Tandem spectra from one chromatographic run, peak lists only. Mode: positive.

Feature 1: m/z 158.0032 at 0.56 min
m/e | int
--- | ---
78.998 | 20.3
97.008 | 54.2
106.992 | 89.8
125.003 | 100.0

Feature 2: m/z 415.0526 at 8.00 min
m/e | int
--- | ---
80.949 | 7.7
81.070 | 4.3
90.977 | 10.7
93.070 | 4.7
95.086 | 4.8
97.102 | 5.1
107.086 | 7.8
121.102 | 5.4
123.117 | 10.4
133.102 | 5.2
153.091 | 11.2
169.123 | 9.9
174.878 | 3.6
220.935 | 12.7
233.078 | 10.5
278.892 | 4.4
317.247 | 4.9
335.258 | 5.6
344.980 | 7.3
415.053 | 100.0

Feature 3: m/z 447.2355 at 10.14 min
m/e | int
--- | ---
91.058 | 3.0
95.086 | 3.2
159.057 | 8.0
160.061 | 3.6
223.064 | 12.9
225.043 | 18.6
227.023 | 4.0
233.079 | 13.5
261.110 | 100.0
359.029 | 5.8
415.209 | 30.3
447.233 | 79.6

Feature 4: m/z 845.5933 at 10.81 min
m/e | int
--- | ---
421.239 | 18.1
449.270 | 4.3
479.244 | 8.2
493.260 | 8.9
494.268 | 11.5
566.289 | 21.4
567.297 | 100.0
845.594 | 49.6

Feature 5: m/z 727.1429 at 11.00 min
m/e | int
--- | ---
91.058 | 97.0
114.074 | 13.5
149.045 | 59.5
167.055 | 79.1
221.084 | 30.1
223.063 | 5.2
225.043 | 30.8
227.023 | 6.0
236.149 | 8.6
239.095 | 64.3
268.978 | 7.0
281.051 | 11.8
283.030 | 11.2
285.010 | 23.6
299.062 | 75.3
303.021 | 4.5
344.977 | 20.6
355.070 | 20.8
359.028 | 6.3
400.984 | 16.4
402.964 | 10.1
415.037 | 12.5
418.995 | 100.0
460.951 | 22.2
478.962 | 8.3
489.055 | 12.8
534.970 | 23.7
552.982 | 7.6

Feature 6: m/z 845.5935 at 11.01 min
m/e | int
--- | ---
407.223 | 3.1
421.239 | 19.1
449.270 | 4.4
479.244 | 8.7
493.260 | 10.0
494.268 | 11.8
507.275 | 3.4
566.289 | 20.4
567.297 | 100.0
845.594 | 51.0

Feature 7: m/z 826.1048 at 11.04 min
m/e | int
--- | ---
91.058 | 100.0
114.074 | 12.1
149.045 | 40.7
167.056 | 69.1
223.064 | 19.4
225.043 | 27.0
227.021 | 5.5
239.095 | 8.5
283.031 | 5.2
285.010 | 8.1
299.062 | 36.9
344.977 | 42.3
346.955 | 7.3
359.029 | 16.8
361.007 | 5.7
400.984 | 5.0
415.037 | 14.4
417.015 | 10.7
418.995 | 33.0
460.952 | 7.5
475.004 | 12.0
491.035 | 11.4
534.970 | 36.7
551.002 | 6.1
552.983 | 8.5
594.938 | 6.7
668.957 | 49.7
757.026 | 12.4

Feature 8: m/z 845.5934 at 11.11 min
m/e | int
--- | ---
421.239 | 18.2
449.270 | 4.7
479.244 | 8.1
493.260 | 9.4
494.268 | 10.9
507.276 | 3.6
566.289 | 21.1
567.297 | 100.0
845.594 | 47.7

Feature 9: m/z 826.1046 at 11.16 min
m/e | int
--- | ---
91.058 | 100.0
114.074 | 13.1
149.045 | 52.5
167.056 | 84.3
221.085 | 6.4
223.064 | 22.7
225.043 | 28.7
227.023 | 7.6
239.095 | 12.4
281.051 | 5.5
283.030 | 7.1
285.011 | 7.7
299.062 | 40.4
344.977 | 41.6
359.029 | 9.5
415.036 | 13.4
418.995 | 24.0
460.949 | 8.6
475.003 | 12.0
491.035 | 8.6
534.972 | 42.2
551.004 | 7.1
552.985 | 11.0
594.936 | 8.8
612.947 | 5.6
668.956 | 62.7
686.966 | 7.5
757.026 | 20.9

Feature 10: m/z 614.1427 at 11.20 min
m/e | int
--- | ---
75.027 | 3.9
91.058 | 100.0
93.037 | 4.4
114.074 | 13.6
149.045 | 40.1
167.056 | 53.4
223.064 | 27.5
225.043 | 31.2
227.022 | 7.9
239.095 | 5.8
281.051 | 13.2
283.031 | 8.2
297.083 | 8.9
299.062 | 84.5
326.965 | 3.6
344.977 | 76.1
357.050 | 9.6
359.029 | 39.7
367.993 | 5.0
400.984 | 7.5
415.037 | 63.1
418.995 | 39.6
431.069 | 4.1
433.048 | 6.4
475.004 | 28.1
489.055 | 8.2
493.014 | 8.5
563.075 | 10.6

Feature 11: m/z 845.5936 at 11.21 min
m/e | int
--- | ---
407.223 | 3.1
421.239 | 19.1
449.270 | 4.4
479.244 | 9.7
493.260 | 10.1
494.268 | 11.9
507.275 | 3.5
566.289 | 20.9
567.297 | 100.0
845.594 | 50.4

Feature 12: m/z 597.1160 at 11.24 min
m/e | int
--- | ---
91.058 | 100.0
93.037 | 3.9
114.074 | 14.6
149.045 | 34.1
167.055 | 50.8
223.064 | 16.4
225.043 | 26.0
227.022 | 5.4
239.095 | 5.8
281.051 | 11.3
283.030 | 9.0
297.082 | 4.0
299.062 | 77.1
342.997 | 4.7
344.976 | 70.0
357.051 | 4.3
359.029 | 35.2
367.994 | 3.9
400.985 | 6.5
402.964 | 3.9
415.037 | 43.0
418.995 | 43.5
429.320 | 4.1
433.047 | 3.8
475.003 | 20.2
493.014 | 7.2
578.590 | 4.2
579.589 | 3.9

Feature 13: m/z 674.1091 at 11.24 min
m/e | int
--- | ---
91.058 | 26.6
114.074 | 3.6
149.045 | 32.2
167.055 | 52.6
223.064 | 100.0
225.043 | 95.0
227.022 | 22.1
239.096 | 7.4
299.062 | 5.9
400.983 | 3.0
417.016 | 9.5
418.995 | 23.7
460.950 | 8.0
478.966 | 3.7
518.938 | 3.5
534.970 | 61.5
552.981 | 20.6
623.041 | 21.6

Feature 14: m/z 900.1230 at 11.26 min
m/e | int
--- | ---
91.058 | 100.0
114.074 | 14.6
149.045 | 35.6
167.056 | 47.3
221.085 | 7.1
223.063 | 17.1
225.043 | 24.5
239.095 | 14.6
283.031 | 6.4
285.009 | 13.5
299.062 | 30.1
344.977 | 29.8
355.069 | 10.0
359.030 | 13.8
400.984 | 6.7
415.036 | 18.5
418.995 | 33.3
460.950 | 13.9
475.004 | 6.8
478.962 | 6.5
491.035 | 7.7
534.968 | 17.6
549.019 | 6.1
608.989 | 15.0
625.023 | 6.9
654.901 | 7.8
668.958 | 9.5
742.978 | 14.6

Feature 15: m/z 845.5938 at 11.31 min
m/e | int
--- | ---
421.239 | 19.2
449.270 | 4.5
479.244 | 8.5
493.260 | 10.0
494.268 | 12.3
507.276 | 3.3
566.289 | 20.8
567.297 | 100.0
845.594 | 49.3

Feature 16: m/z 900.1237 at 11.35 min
m/e | int
--- | ---
91.058 | 100.0
114.074 | 14.4
149.045 | 44.1
167.055 | 49.9
221.085 | 7.9
223.064 | 10.9
225.043 | 29.8
227.023 | 11.6
239.094 | 17.0
281.050 | 6.2
285.010 | 9.5
299.061 | 28.0
344.977 | 26.2
359.029 | 9.7
402.964 | 5.5
415.038 | 12.9
418.995 | 24.6
460.948 | 20.1
475.004 | 6.2
478.963 | 6.5
490.226 | 5.5
502.261 | 8.1
534.970 | 14.2
608.988 | 15.1
651.643 | 5.9
654.902 | 7.6
668.951 | 9.2
742.974 | 9.6

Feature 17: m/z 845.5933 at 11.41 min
m/e | int
--- | ---
421.239 | 18.0
449.270 | 4.2
479.244 | 8.4
493.260 | 10.2
494.268 | 11.2
507.276 | 3.5
566.289 | 20.8
567.297 | 100.0
845.594 | 58.7

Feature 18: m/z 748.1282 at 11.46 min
m/e | int
--- | ---
91.058 | 47.1
114.074 | 6.1
149.045 | 16.4
167.055 | 23.2
221.084 | 4.4
223.064 | 28.3
225.043 | 36.0
227.022 | 9.6
239.095 | 9.3
281.051 | 14.1
283.030 | 8.7
297.083 | 9.6
299.062 | 100.0
417.015 | 3.8
418.995 | 7.6
475.004 | 15.2
491.035 | 13.3
534.971 | 12.0
608.989 | 10.5
697.056 | 3.2

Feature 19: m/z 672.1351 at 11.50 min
m/e | int
--- | ---
91.058 | 100.0
92.057 | 6.5
114.074 | 10.8
149.045 | 21.3
167.056 | 36.1
168.056 | 8.1
223.064 | 27.2
224.064 | 10.0
225.043 | 21.4
226.044 | 11.4
239.095 | 6.6
285.010 | 12.9
286.010 | 10.0
299.062 | 27.7
300.062 | 20.2
344.977 | 29.2
345.977 | 25.9
355.070 | 14.8
356.070 | 17.0
359.028 | 14.5
360.028 | 15.9
415.037 | 14.4
416.037 | 20.4
418.995 | 29.2
419.996 | 41.3
461.951 | 6.9
476.005 | 6.9
490.056 | 11.1

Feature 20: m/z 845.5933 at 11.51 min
m/e | int
--- | ---
407.223 | 3.2
421.239 | 18.5
449.270 | 4.3
479.244 | 9.0
493.260 | 9.6
494.267 | 11.7
507.276 | 3.2
566.289 | 21.5
567.297 | 100.0
845.594 | 52.6

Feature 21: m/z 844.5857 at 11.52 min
m/e | int
--- | ---
81.070 | 4.4
83.087 | 4.3
89.060 | 6.3
163.075 | 4.4
336.362 | 7.9
354.373 | 5.3
420.232 | 6.8
421.238 | 56.6
433.237 | 9.5
435.254 | 8.6
449.269 | 41.1
477.266 | 4.3
479.244 | 26.7
491.247 | 4.2
492.252 | 5.8
493.260 | 100.0
494.268 | 20.6
503.246 | 8.2
504.248 | 12.3
507.274 | 15.9
551.267 | 7.7
565.243 | 4.9
566.294 | 52.1
567.296 | 37.2
571.752 | 4.2
664.662 | 26.0
682.668 | 6.6
844.585 | 93.4

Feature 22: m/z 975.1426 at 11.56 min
m/e | int
--- | ---
91.058 | 100.0
114.074 | 10.4
149.045 | 41.9
167.056 | 63.6
168.055 | 9.0
221.084 | 11.4
223.064 | 12.1
225.043 | 22.0
239.096 | 17.2
285.010 | 8.9
299.062 | 38.3
300.061 | 10.9
344.976 | 20.9
345.977 | 7.9
416.039 | 8.7
418.996 | 19.6
419.995 | 19.3
460.951 | 13.1
461.953 | 13.0
534.970 | 6.5
535.974 | 9.0
549.021 | 6.8
550.023 | 9.7
595.939 | 6.7
609.989 | 8.5
684.009 | 13.3
729.927 | 7.3
916.320 | 7.5

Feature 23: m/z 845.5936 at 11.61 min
m/e | int
--- | ---
421.239 | 18.0
449.270 | 4.0
479.244 | 8.7
493.260 | 10.2
494.268 | 11.6
507.276 | 3.1
566.289 | 19.3
567.297 | 100.0
845.594 | 51.0

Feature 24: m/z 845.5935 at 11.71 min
m/e | int
--- | ---
421.239 | 17.7
449.270 | 4.9
479.244 | 8.7
493.260 | 9.3
494.268 | 11.5
507.276 | 3.2
566.289 | 21.4
567.297 | 100.0
845.594 | 54.8

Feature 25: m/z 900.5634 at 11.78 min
m/e | int
--- | ---
91.058 | 12.3
444.215 | 17.6
445.227 | 18.7
460.231 | 14.5
462.232 | 12.9
472.251 | 23.8
476.209 | 24.5
490.225 | 66.3
500.241 | 21.7
502.265 | 74.9
503.245 | 25.6
504.240 | 11.2
519.245 | 16.4
531.236 | 15.1
532.238 | 9.5
537.251 | 15.0
546.252 | 46.8
548.225 | 9.1
562.248 | 23.3
563.255 | 76.4
577.268 | 26.3
578.279 | 57.5
590.241 | 27.7
604.256 | 24.5
605.264 | 16.0
622.265 | 100.0
824.537 | 8.7
900.565 | 21.1

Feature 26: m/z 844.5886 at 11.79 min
m/e | int
--- | ---
95.086 | 3.5
109.102 | 5.5
354.371 | 5.0
412.477 | 3.2
420.231 | 9.3
421.239 | 61.1
433.236 | 4.3
434.247 | 5.0
435.256 | 8.1
449.270 | 31.3
477.265 | 3.6
479.243 | 24.4
493.260 | 100.0
494.271 | 14.2
503.241 | 5.9
504.249 | 8.5
507.278 | 18.0
522.295 | 3.2
551.263 | 4.0
565.269 | 9.0
566.292 | 49.8
567.297 | 42.9
664.663 | 19.8
789.497 | 3.1
844.588 | 62.1

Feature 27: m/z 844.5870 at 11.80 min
m/e | int
--- | ---
81.070 | 4.4
95.086 | 4.2
109.102 | 4.1
354.373 | 4.3
420.230 | 6.2
421.239 | 61.8
433.242 | 5.5
434.247 | 3.2
435.256 | 11.4
449.269 | 30.9
465.231 | 4.1
477.263 | 3.7
479.244 | 27.4
493.260 | 100.0
494.268 | 12.2
503.249 | 3.8
504.248 | 8.5
507.279 | 17.4
565.276 | 8.6
566.292 | 48.3
567.298 | 38.1
664.661 | 21.0
689.151 | 3.2
748.265 | 3.0
844.587 | 55.4

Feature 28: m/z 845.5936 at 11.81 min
m/e | int
--- | ---
421.239 | 17.2
449.270 | 4.1
479.244 | 8.1
493.260 | 9.3
494.268 | 11.3
566.289 | 20.2
567.297 | 100.0
845.594 | 48.4

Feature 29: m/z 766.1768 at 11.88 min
m/e | int
--- | ---
91.058 | 25.8
93.055 | 3.7
144.102 | 18.1
149.045 | 6.6
162.113 | 4.5
167.056 | 8.7
223.063 | 7.5
225.042 | 4.0
225.062 | 5.0
236.149 | 100.0
237.153 | 13.9
238.154 | 3.7
285.009 | 4.1
287.008 | 5.2
299.061 | 4.0
301.059 | 5.0
346.974 | 4.6
356.070 | 4.5
357.068 | 11.3
358.069 | 3.7
417.036 | 4.3
420.994 | 6.7
482.384 | 12.0
483.387 | 7.1
484.398 | 13.1
500.395 | 19.1
501.398 | 8.6
502.409 | 23.4

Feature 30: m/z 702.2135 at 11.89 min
m/e | int
--- | ---
91.058 | 73.5
114.074 | 8.6
149.045 | 15.6
167.055 | 22.2
223.064 | 45.8
225.043 | 34.3
227.022 | 8.6
239.095 | 3.7
268.978 | 16.7
281.051 | 10.6
283.030 | 6.1
285.010 | 64.0
297.082 | 8.4
299.062 | 70.4
303.020 | 11.2
324.986 | 4.5
341.018 | 7.8
342.997 | 6.6
355.070 | 100.0
359.028 | 68.2
371.101 | 24.9
373.080 | 12.9
429.089 | 28.7
445.120 | 4.7

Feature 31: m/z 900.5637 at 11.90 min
m/e | int
--- | ---
293.211 | 11.5
445.230 | 11.2
446.233 | 13.0
460.224 | 13.0
461.224 | 10.3
472.249 | 30.3
476.208 | 24.5
477.217 | 11.7
490.223 | 61.8
491.235 | 29.2
502.265 | 96.5
503.243 | 36.2
504.238 | 17.2
519.241 | 15.7
537.249 | 21.4
546.253 | 40.8
547.231 | 11.9
562.244 | 15.1
563.252 | 63.1
577.272 | 15.3
578.276 | 46.6
579.262 | 11.5
590.243 | 32.4
604.252 | 11.7
605.264 | 12.1
621.258 | 11.7
622.266 | 100.0
900.563 | 31.2

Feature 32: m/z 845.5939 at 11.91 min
m/e | int
--- | ---
421.239 | 17.9
449.270 | 4.3
479.244 | 8.7
493.260 | 9.6
494.268 | 12.0
507.276 | 3.4
566.289 | 21.8
567.297 | 100.0
845.594 | 54.6

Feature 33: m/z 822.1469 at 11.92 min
m/e | int
--- | ---
91.058 | 100.0
114.074 | 13.8
149.045 | 41.7
167.056 | 64.5
221.085 | 7.0
223.064 | 19.9
225.043 | 43.4
227.023 | 13.0
239.095 | 23.2
268.978 | 10.6
281.052 | 12.5
283.030 | 15.0
285.010 | 44.5
299.062 | 84.5
303.022 | 7.6
355.070 | 60.7
371.102 | 11.1
373.082 | 7.8
418.997 | 10.8
460.949 | 29.4
475.005 | 15.3
478.962 | 11.7
491.035 | 9.9
534.971 | 27.5
549.025 | 28.0
552.978 | 9.4
594.933 | 6.7
623.037 | 9.4

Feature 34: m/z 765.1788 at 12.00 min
m/e | int
--- | ---
91.058 | 21.9
114.074 | 3.6
144.102 | 18.3
149.045 | 6.5
162.113 | 4.9
167.056 | 8.7
223.064 | 6.4
224.064 | 3.3
225.043 | 4.4
236.149 | 100.0
237.153 | 18.1
285.009 | 3.1
299.062 | 4.2
300.062 | 3.8
301.061 | 3.8
355.070 | 3.9
356.071 | 5.6
357.069 | 5.6
358.069 | 3.9
418.996 | 3.5
419.995 | 5.6
420.993 | 6.7
421.993 | 6.0
482.385 | 20.3
483.388 | 13.8
500.395 | 34.7
501.398 | 25.6

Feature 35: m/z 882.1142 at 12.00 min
m/e | int
--- | ---
75.027 | 3.3
91.058 | 88.0
93.037 | 3.4
114.074 | 8.1
149.045 | 23.1
167.056 | 30.2
221.085 | 4.0
223.064 | 3.0
225.043 | 13.4
227.023 | 3.8
239.095 | 10.9
255.021 | 3.2
285.011 | 4.2
299.063 | 15.6
326.965 | 3.6
344.977 | 100.0
359.029 | 5.2
367.992 | 4.9
415.037 | 70.0
417.017 | 4.2
418.996 | 8.2
433.048 | 5.5
460.950 | 9.7
534.970 | 7.8
608.989 | 12.3
654.904 | 6.8
668.955 | 5.7
742.977 | 9.8

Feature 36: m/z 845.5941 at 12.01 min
m/e | int
--- | ---
421.239 | 18.0
449.270 | 4.3
479.244 | 9.1
493.260 | 9.9
494.268 | 12.5
507.276 | 3.1
566.289 | 22.0
567.297 | 100.0
845.594 | 59.0

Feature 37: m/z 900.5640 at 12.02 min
m/e | int
--- | ---
301.062 | 12.1
357.067 | 10.6
444.222 | 15.8
445.228 | 16.8
460.226 | 22.1
472.250 | 24.5
476.210 | 28.8
477.219 | 17.4
487.236 | 12.7
490.224 | 80.0
491.232 | 25.7
502.265 | 92.9
503.244 | 27.6
518.256 | 13.7
531.236 | 16.3
537.250 | 16.8
546.249 | 39.6
562.244 | 30.2
563.254 | 75.4
577.267 | 27.8
578.276 | 61.2
590.238 | 33.6
591.261 | 13.8
604.256 | 12.0
605.261 | 12.9
621.257 | 12.2
622.267 | 100.0
900.558 | 28.5

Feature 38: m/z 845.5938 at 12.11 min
m/e | int
--- | ---
421.239 | 18.3
449.270 | 4.0
479.244 | 8.6
493.260 | 9.4
494.268 | 11.2
507.276 | 3.2
566.289 | 20.8
567.297 | 100.0
845.594 | 48.7

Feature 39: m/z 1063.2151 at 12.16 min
m/e | int
--- | ---
91.058 | 100.0
114.074 | 11.9
149.045 | 39.8
167.056 | 64.1
168.057 | 11.3
221.085 | 11.9
223.065 | 15.1
225.044 | 20.1
226.043 | 7.5
239.095 | 30.0
240.094 | 9.4
285.010 | 16.0
299.063 | 33.0
300.063 | 11.5
344.977 | 17.1
355.071 | 28.8
356.071 | 12.9
359.029 | 18.2
360.031 | 11.6
415.038 | 10.1
418.995 | 28.1
419.995 | 15.9
460.953 | 8.7
461.950 | 6.9
475.003 | 13.0
476.004 | 10.0
489.053 | 6.8
534.972 | 9.4

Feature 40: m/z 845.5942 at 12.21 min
m/e | int
--- | ---
421.239 | 17.2
449.270 | 4.1
479.244 | 8.1
493.260 | 9.9
494.268 | 10.7
507.275 | 3.3
566.289 | 20.1
567.297 | 100.0
845.594 | 46.0

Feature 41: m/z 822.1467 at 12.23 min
m/e | int
--- | ---
91.058 | 100.0
114.074 | 12.4
149.045 | 53.3
167.056 | 84.9
221.085 | 13.5
225.043 | 22.1
239.095 | 42.9
283.030 | 4.9
285.010 | 7.8
299.062 | 31.9
344.977 | 37.3
355.070 | 6.7
359.029 | 12.2
400.985 | 9.2
402.964 | 4.4
415.038 | 21.5
418.995 | 40.6
460.952 | 28.1
475.000 | 5.4
478.963 | 11.3
489.054 | 9.1
534.970 | 9.3
549.025 | 12.5
552.976 | 4.4
594.936 | 20.4
608.990 | 11.8
612.944 | 8.6
683.007 | 4.5

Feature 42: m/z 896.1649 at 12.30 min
m/e | int
--- | ---
91.058 | 100.0
114.074 | 16.4
149.045 | 51.4
167.056 | 72.1
221.084 | 11.6
223.064 | 29.1
225.043 | 37.2
227.023 | 8.2
239.095 | 24.3
268.979 | 18.9
281.051 | 13.3
283.030 | 7.3
285.010 | 69.7
299.062 | 69.6
303.021 | 11.4
355.070 | 96.6
359.030 | 24.1
371.102 | 20.7
373.081 | 9.7
418.996 | 22.5
460.950 | 17.3
475.001 | 5.8
478.961 | 6.8
534.971 | 51.2
549.023 | 12.5
552.980 | 16.0
608.991 | 7.1
623.041 | 19.9

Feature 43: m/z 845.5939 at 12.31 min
m/e | int
--- | ---
421.239 | 20.2
449.270 | 4.1
479.244 | 8.9
493.260 | 10.5
494.268 | 12.0
507.276 | 3.5
566.289 | 20.0
567.297 | 100.0
845.594 | 47.1

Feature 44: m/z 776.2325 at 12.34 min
m/e | int
--- | ---
91.058 | 66.6
114.074 | 8.5
149.045 | 17.9
167.056 | 24.3
221.085 | 3.4
223.064 | 34.7
225.043 | 27.7
227.022 | 6.5
239.095 | 6.1
266.999 | 3.2
268.978 | 17.1
281.051 | 15.2
283.031 | 6.8
285.010 | 62.6
297.083 | 8.3
299.062 | 89.7
303.020 | 10.0
324.986 | 4.3
341.018 | 8.4
342.997 | 5.8
344.977 | 5.9
355.070 | 100.0
359.029 | 61.3
371.101 | 27.6
373.081 | 11.4
415.037 | 5.6
429.089 | 23.3
445.120 | 5.0

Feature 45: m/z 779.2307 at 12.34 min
m/e | int
--- | ---
91.058 | 64.2
144.102 | 17.3
149.045 | 14.7
167.056 | 17.7
223.064 | 18.6
224.064 | 11.5
225.043 | 14.9
236.149 | 100.0
237.153 | 21.2
285.009 | 25.9
286.009 | 18.8
287.007 | 20.0
299.061 | 35.8
300.062 | 30.4
301.060 | 28.8
302.060 | 11.7
355.070 | 28.7
356.071 | 36.7
357.068 | 36.1
358.069 | 23.5
359.029 | 17.4
360.029 | 20.4
361.026 | 21.7
362.027 | 12.6
496.400 | 10.2
501.399 | 10.1
514.411 | 16.5
515.414 | 15.3

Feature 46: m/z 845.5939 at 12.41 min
m/e | int
--- | ---
407.223 | 3.2
421.239 | 22.0
449.270 | 4.7
479.245 | 10.7
493.260 | 10.6
494.268 | 12.9
507.275 | 4.2
566.289 | 20.1
567.297 | 100.0
845.594 | 49.6

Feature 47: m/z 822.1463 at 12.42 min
m/e | int
--- | ---
91.058 | 100.0
114.074 | 12.0
149.045 | 47.1
167.055 | 79.6
190.072 | 4.4
221.084 | 16.5
223.064 | 8.2
225.043 | 23.0
227.022 | 5.5
239.095 | 40.8
281.053 | 5.4
283.031 | 6.5
285.010 | 8.9
299.062 | 43.1
344.977 | 32.5
355.071 | 10.1
359.029 | 8.4
400.986 | 6.7
415.038 | 17.5
418.994 | 34.1
460.952 | 29.9
478.963 | 15.8
534.971 | 8.6
549.023 | 11.9
594.936 | 18.3
608.991 | 11.7
612.947 | 7.5
683.011 | 7.0

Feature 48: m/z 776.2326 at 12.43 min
m/e | int
--- | ---
91.058 | 76.2
114.074 | 10.1
149.045 | 21.1
167.055 | 27.2
223.064 | 32.8
225.043 | 29.9
227.022 | 6.9
239.095 | 6.5
266.997 | 3.1
268.978 | 19.9
281.051 | 14.7
283.030 | 7.2
285.010 | 66.9
297.083 | 7.6
299.062 | 93.6
303.020 | 10.3
324.987 | 4.8
341.018 | 6.7
342.997 | 6.5
344.976 | 6.0
355.070 | 100.0
359.028 | 64.2
371.101 | 23.9
373.080 | 11.2
415.037 | 5.4
429.089 | 20.1
445.120 | 4.3

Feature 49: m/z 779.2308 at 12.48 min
m/e | int
--- | ---
91.058 | 27.0
144.102 | 17.1
167.055 | 7.7
223.064 | 8.0
225.043 | 7.2
236.149 | 100.0
237.153 | 20.6
285.009 | 10.0
286.010 | 8.3
287.008 | 8.0
299.061 | 14.7
300.062 | 12.5
301.060 | 11.3
355.070 | 11.3
356.071 | 15.0
357.068 | 15.8
358.069 | 11.2
359.029 | 7.5
360.029 | 7.8
361.027 | 9.8
482.384 | 7.2
483.388 | 6.4
496.400 | 8.6
497.403 | 8.4
500.395 | 10.6
501.398 | 8.5
514.411 | 16.0
515.414 | 14.5

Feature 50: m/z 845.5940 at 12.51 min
m/e | int
--- | ---
421.239 | 16.8
449.271 | 4.4
479.245 | 7.0
493.260 | 8.9
494.268 | 10.2
566.289 | 22.3
567.297 | 100.0
845.594 | 47.9

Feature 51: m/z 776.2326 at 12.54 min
m/e | int
--- | ---
91.058 | 67.4
93.037 | 3.7
114.074 | 8.8
149.045 | 19.2
167.056 | 28.3
223.064 | 30.9
225.043 | 30.3
227.023 | 6.8
236.150 | 4.3
239.095 | 5.7
268.978 | 17.6
281.052 | 16.1
283.030 | 7.4
285.010 | 68.6
297.082 | 6.2
299.062 | 100.0
303.021 | 10.4
324.988 | 5.1
341.017 | 7.1
342.997 | 6.7
344.976 | 4.9
355.070 | 97.9
359.029 | 64.1
371.102 | 30.6
373.081 | 13.3
415.035 | 7.0
429.089 | 26.1
445.120 | 4.7

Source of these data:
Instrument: Q Exactive
Run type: blank
Project: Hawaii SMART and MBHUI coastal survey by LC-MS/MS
